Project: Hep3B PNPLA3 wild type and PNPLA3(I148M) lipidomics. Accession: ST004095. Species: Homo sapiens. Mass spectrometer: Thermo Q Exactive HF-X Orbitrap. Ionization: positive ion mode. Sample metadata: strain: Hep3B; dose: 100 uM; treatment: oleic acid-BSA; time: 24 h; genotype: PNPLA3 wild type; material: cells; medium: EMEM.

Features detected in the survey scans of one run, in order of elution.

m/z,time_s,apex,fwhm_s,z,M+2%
747.661,1341,1.3e6,97,-,-
578.522,1341,1.3e6,6,-,-
996.890,1341,1.1e6,10,-,-
605.549,1341,1.1e6,6,-,-
512.301,1341,7.2e5,191,-,-
688.521,1341,7.2e5,89,-,-
400.321,1341,6.4e5,179,-,-
714.658,1341,5.7e5,54,-,-
1101.054,1341,5.7e5,7,-,-
1040.956,1342,4.6e6,13,-,-
979.898,1342,1.7e6,4,-,-
661.613,1343,8.0e5,11,-,-
723.601,1343,6.0e6,183,1,-
876.801,1343,5.2e6,32,-,-
902.817,1343,4.0e6,71,1,-
383.367,1343,3.0e6,5,1,-
1363.295,1343,1.9e6,6,1,59
930.845,1343,1.5e6,9,-,-
848.771,1343,1.5e6,12,-,-
874.786,1343,1.3e6,69,-,-
851.788,1343,1.3e6,10,-,-
313.143,1343,1.1e6,51,-,-
1429.332,1343,9.5e5,8,-,-
760.672,1343,9.5e5,34,-,-
1005.857,1343,8.6e5,23,1,-
256.263,1343,8.2e5,23,-,-
551.503,1343,7.7e5,7,-,-
743.640,1343,6.2e5,11,-,-
273.257,1343,5.7e5,4,-,-
745.656,1344,8.2e6,205,1,-
670.650,1344,6.1e6,4,1,-
1306.238,1344,3.7e6,4,1,46
1328.220,1344,2.7e6,5,1,60
1980.838,1344,1.1e6,4,1,-
800.727,1344,1.1e6,12,1,-
257.226,1344,1.1e6,4,-,-
259.242,1344,8.9e5,4,-,-
215.179,1344,8.8e5,4,-,-
732.550,1344,6.7e5,185,1,-
1641.542,1345,2.0e6,6,1,90
1646.496,1345,9.0e5,5,1,62
420.332,1345,6.2e5,19,-,-
689.644,1346,7.8e6,8,1,14
703.626,1346,6.4e6,192,-,-
1009.856,1346,6.3e6,10,1,27
1045.955,1346,4.2e6,10,1,-
603.534,1346,3.9e6,5,1,-
1960.824,1346,3.1e6,5,1,36
1012.925,1346,2.0e6,5,1,-
999.091,1346,1.2e6,4,-,-
247.227,1346,8.5e5,10,-,-
708.609,1346,6.5e5,35,-,-
247.234,1346,6.3e5,5,-,-
1933.804,1347,3.0e6,5,1,110
850.785,1347,1.9e6,46,-,-
878.813,1347,1.6e6,40,1,-
954.236,1347,1.3e6,6,-,-
971.704,1347,1.2e6,6,-,-
955.225,1347,9.2e5,8,-,-
972.722,1347,8.0e5,5,-,-
1092.990,1347,7.3e5,8,-,-
822.755,1347,7.3e5,29,-,-
1907.789,1348,3.0e6,4,1,90
1615.524,1348,9.4e5,7,1,86
786.600,1348,5.6e5,141,-,-
1018.936,1349,6.9e6,5,1,25
663.628,1349,4.1e6,7,1,-
577.518,1349,4.0e6,6,1,-
983.833,1349,2.4e6,4,1,39
761.588,1349,6.9e5,166,-,-
1067.975,1350,6.0e5,22,-,-
1028.959,1351,7.0e6,6,1,38
906.885,1351,1.4e6,5,1,-
1882.776,1351,1.2e6,4,1,-
941.851,1351,5.4e6,5,1,24
992.921,1351,2.0e6,4,1,21
957.824,1351,1.8e6,5,1,30
551.503,1351,1.4e6,5,1,-
826.743,1353,8.0e5,5,1,-
211.133,1354,7.8e5,182,-,-
760.690,1355,6.3e5,13,-,-
996.931,1356,5.7e5,5,1,-
999.894,1358,7.3e5,4,1,-
998.893,1358,6.7e5,5,-,-
1007.899,1359,2.4e6,6,1,30
1058.968,1359,9.6e5,6,1,26
1023.872,1359,6.9e5,6,1,30
703.655,1360,1.2e6,24,1,-
946.916,1360,2.9e6,6,1,34
750.712,1360,2.7e6,6,1,-
1483.393,1360,1.2e6,4,1,59
981.883,1362,1.9e6,6,1,-
1047.929,1362,1.9e6,6,1,31
1032.952,1362,1.0e6,6,1,-
1098.999,1362,7.4e5,6,1,34
997.855,1362,6.8e5,6,1,-
1063.902,1362,5.8e5,6,1,37
1069.988,1362,1.7e6,7,1,26
1263.187,1362,1.3e6,6,1,50
1068.988,1362,7.3e5,14,-,-
